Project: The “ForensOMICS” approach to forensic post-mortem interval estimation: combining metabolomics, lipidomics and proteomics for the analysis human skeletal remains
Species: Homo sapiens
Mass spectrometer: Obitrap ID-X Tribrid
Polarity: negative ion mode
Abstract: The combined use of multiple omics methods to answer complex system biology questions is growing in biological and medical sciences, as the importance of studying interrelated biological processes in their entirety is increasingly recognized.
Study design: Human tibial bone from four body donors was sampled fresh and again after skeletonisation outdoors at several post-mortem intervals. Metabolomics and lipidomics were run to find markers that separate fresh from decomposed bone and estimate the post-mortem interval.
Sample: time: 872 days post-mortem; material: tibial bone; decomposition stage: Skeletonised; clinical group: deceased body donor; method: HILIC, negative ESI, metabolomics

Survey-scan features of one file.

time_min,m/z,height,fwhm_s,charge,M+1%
7.59,1089.238,7.7e4,6,-,-
7.59,560.479,5.4e4,5,-,-
7.60,1090.239,1.0e5,5,-,-
7.60,1116.257,9.5e4,5,1,98
7.60,374.905,5.4e4,12,-,-
7.60,697.574,5.1e4,10,-,-
7.61,1091.237,1.3e5,5,1,67
7.61,724.606,6.6e4,11,-,-
7.61,714.578,5.6e4,4,-,-
7.62,587.502,2.4e5,13,1,42
7.62,609.527,8.8e4,6,1,25
7.62,442.892,5.0e4,20,-,-
7.62,877.551,4.6e4,9,1,69
7.63,559.345,2.2e5,29,1,46
7.63,853.641,2.0e5,7,1,60
7.63,598.495,1.2e5,6,-,-
7.63,716.521,9.8e4,5,1,45
7.63,517.298,6.5e4,12,-,-
7.63,605.334,4.9e4,13,-,-
7.63,633.507,4.9e4,7,-,-
7.63,762.454,4.6e4,29,-,-
7.64,509.350,1.1e5,71,-,-
7.64,720.408,7.9e4,28,-,-
7.64,412.121,6.1e4,13,-,-
7.64,368.888,6.0e4,20,-,-
7.64,631.345,5.4e4,12,-,-
7.65,436.875,5.2e4,19,-,-
7.65,572.850,4.8e4,17,-,-
7.65,510.880,4.7e4,18,-,-
7.66,936.659,1.2e5,5,1,61
7.66,725.606,8.3e4,9,1,48
7.66,755.543,5.0e4,5,-,-
7.66,504.863,5.0e4,18,-,-
7.67,698.583,1.7e5,5,1,42
7.67,590.489,9.5e4,4,1,51
7.67,570.464,5.5e4,3,-,-
7.67,498.914,5.3e4,18,-,-
7.68,580.493,1.5e5,4,1,34
7.68,582.878,1.3e5,19,-,-
7.68,566.514,1.3e5,5,1,40
7.68,742.536,8.1e4,5,1,54
7.69,708.612,2.3e5,6,1,50
7.69,595.485,1.6e5,8,1,52
7.69,695.494,8.8e4,3,-,-
7.69,1098.996,8.7e4,6,1,78
7.69,621.470,7.2e4,2,-,-
7.69,783.575,6.4e4,13,1,68
7.69,693.538,5.7e4,9,-,-
7.70,1113.995,2.9e5,5,1,23
7.70,748.573,2.6e5,6,1,43
7.70,648.486,2.4e5,8,1,43
7.70,446.904,2.3e5,20,-,-
7.70,616.428,2.1e5,8,1,36
7.70,830.685,1.5e5,6,1,57
7.70,520.908,1.1e5,19,-,-
7.70,576.862,9.7e4,19,-,-
7.70,650.866,8.4e4,18,-,-
7.70,538.508,7.1e4,4,-,-
7.70,712.836,6.7e4,14,-,-
7.70,424.909,6.6e4,20,-,-
7.70,568.628,5.9e4,6,-,-
7.70,620.536,5.4e4,6,-,-
7.70,1125.013,5.3e4,5,-,-
7.70,1032.717,4.7e4,6,-,-
7.71,586.502,3.2e5,6,-,-
7.71,652.502,3.1e5,6,-,-
7.71,718.483,2.0e5,5,1,46
7.71,579.547,1.4e5,6,-,-
7.71,609.504,4.8e4,4,-,-
7.71,706.597,4.7e4,5,-,-
7.72,634.471,2.1e5,5,1,41
7.72,640.466,1.1e5,6,-,-
7.72,708.453,6.9e4,5,-,-
7.72,789.611,6.9e4,7,-,-
7.72,588.895,6.3e4,17,-,-
7.72,583.687,5.1e4,6,-,-
7.73,712.466,2.7e5,5,1,68
7.73,514.891,1.9e5,19,-,-
7.73,372.900,9.8e4,19,-,-
7.73,734.521,6.7e4,6,1,55
7.73,628.549,6.3e4,5,-,-
7.73,642.466,6.0e4,5,-,-
7.73,560.884,5.9e4,18,-,-
7.73,941.701,5.0e4,16,-,-
7.74,626.534,1.8e5,6,1,43
7.74,690.532,1.2e5,8,-,-
7.74,508.874,1.0e5,19,-,-
7.74,644.379,6.4e4,6,-,-
7.74,678.523,5.7e4,8,-,-
7.74,653.505,5.3e4,6,-,-
7.75,772.592,1.8e5,5,1,51
7.75,700.492,1.3e5,6,-,-
7.75,619.430,1.1e5,8,-,-
7.75,623.525,1.1e5,7,-,-
7.75,576.371,6.5e4,6,-,-
7.75,780.619,5.5e4,4,-,-
7.75,724.440,4.6e4,5,-,-
7.75,694.491,1.6e5,8,-,-
7.75,356.922,5.3e4,21,-,-
7.75,696.860,4.9e4,7,-,-
7.76,767.581,6.0e4,5,-,-
7.76,840.565,4.5e4,16,-,-
7.77,845.597,2.3e5,5,1,50
7.77,644.849,7.6e4,18,-,-
7.77,913.585,7.6e4,5,1,67
7.77,492.897,6.8e4,19,-,-
7.77,907.568,4.8e4,4,-,-
7.78,560.479,8.1e4,4,-,-
7.79,570.509,2.2e5,5,1,38
7.79,1136.004,1.6e5,3,1,71
7.79,1146.033,5.6e4,2,1,76
7.79,873.608,5.1e4,3,-,-
7.81,647.534,1.9e5,3,1,44
7.81,873.666,8.9e4,8,1,56
7.81,644.441,6.8e4,5,-,-
7.81,774.591,5.1e4,4,-,-
7.81,1162.021,5.1e4,3,-,-
7.81,649.587,5.0e4,5,-,-
7.82,635.571,2.1e5,5,1,47
7.82,1074.996,9.5e4,2,-,-
7.82,702.534,9.4e4,5,1,41
7.82,674.501,6.9e4,5,-,-
7.82,562.517,6.0e4,6,-,-
7.82,642.444,5.8e4,5,-,-
7.82,784.619,5.3e4,5,-,-
7.82,803.419,4.6e4,9,-,-
7.83,651.467,6.9e4,8,-,-
7.83,1187.962,5.0e4,6,-,-
7.84,673.461,1.1e5,8,1,45
7.84,768.468,5.6e4,9,-,-
7.85,701.537,6.6e4,6,-,-
7.85,660.491,6.3e4,9,-,-
7.85,712.435,4.6e4,7,-,-
7.86,626.497,3.3e5,4,1,56
7.86,748.552,2.9e5,6,1,47
7.86,605.474,2.5e5,6,1,45
7.86,573.462,1.7e5,4,-,-
7.86,567.302,1.6e5,5,-,-
7.86,559.740,1.5e5,5,-,-
7.86,663.428,1.1e5,6,1,45
7.86,1191.964,8.6e4,6,1,73
7.86,1176.902,8.1e4,6,1,108
7.86,941.799,6.9e4,7,-,-
7.86,596.524,6.6e4,5,-,-
7.86,560.735,6.3e4,4,-,-
7.86,1186.958,5.9e4,6,-,-
7.86,568.315,5.6e4,4,-,-
7.86,1195.984,5.5e4,4,1,114
7.86,713.426,5.5e4,5,-,-
7.86,559.305,5.1e4,7,-,-
7.86,647.464,5.0e4,5,-,-
7.86,837.617,4.9e4,13,-,-
7.86,959.897,4.6e4,6,-,-
7.87,761.447,3.4e5,9,-,-
7.87,1123.978,3.2e5,4,1,71
7.87,621.460,2.9e5,7,1,38
7.87,862.638,2.3e5,8,1,85
7.87,869.760,2.3e5,6,1,53
7.87,983.845,2.1e5,6,1,56
7.87,494.359,1.9e5,60,1,12
7.87,667.445,1.8e5,8,1,54
7.87,1075.985,1.7e5,5,1,90
7.87,661.477,1.5e5,4,1,29
7.87,820.592,1.1e5,7,1,54
7.87,937.822,9.1e4,6,1,70
7.87,775.643,9.1e4,6,1,45
7.87,847.651,8.2e4,6,1,53
7.87,634.539,8.0e4,13,-,-
7.87,608.462,6.9e4,4,-,-
7.87,575.459,6.3e4,4,-,-
7.87,879.661,6.1e4,10,1,43
7.87,813.456,5.9e4,10,-,-
7.87,1159.876,5.8e4,4,-,-
7.87,698.583,5.4e4,4,-,-
7.87,923.768,5.1e4,6,-,-
7.87,829.639,4.6e4,4,-,-
7.87,676.392,4.6e4,73,-,-
7.87,747.471,4.6e4,8,-,-
7.87,658.364,4.5e4,8,-,-
7.88,607.456,8.3e4,5,-,-
7.88,659.490,8.1e4,7,-,-
7.88,683.455,5.5e4,6,-,-
7.89,545.456,2.0e5,4,1,30
7.89,675.602,2.0e5,4,1,50
7.89,711.433,1.3e5,6,-,-
7.89,1185.953,8.2e4,6,-,-
7.89,1180.090,7.1e4,4,1,80
7.89,735.434,5.7e4,9,-,-
7.89,665.573,5.1e4,4,-,-
7.89,652.470,5.0e4,7,-,-
7.89,624.512,4.8e4,4,-,-
7.90,789.610,3.3e5,5,1,42
7.90,689.448,1.4e5,9,1,33
7.90,745.469,1.3e5,8,1,51
7.90,830.437,1.0e5,10,1,21
7.90,716.465,5.5e4,8,-,-
7.90,773.574,5.1e4,6,-,-
7.90,942.803,4.4e4,6,-,-
7.91,762.451,1.8e5,9,1,37
7.91,775.563,8.5e4,5,-,-
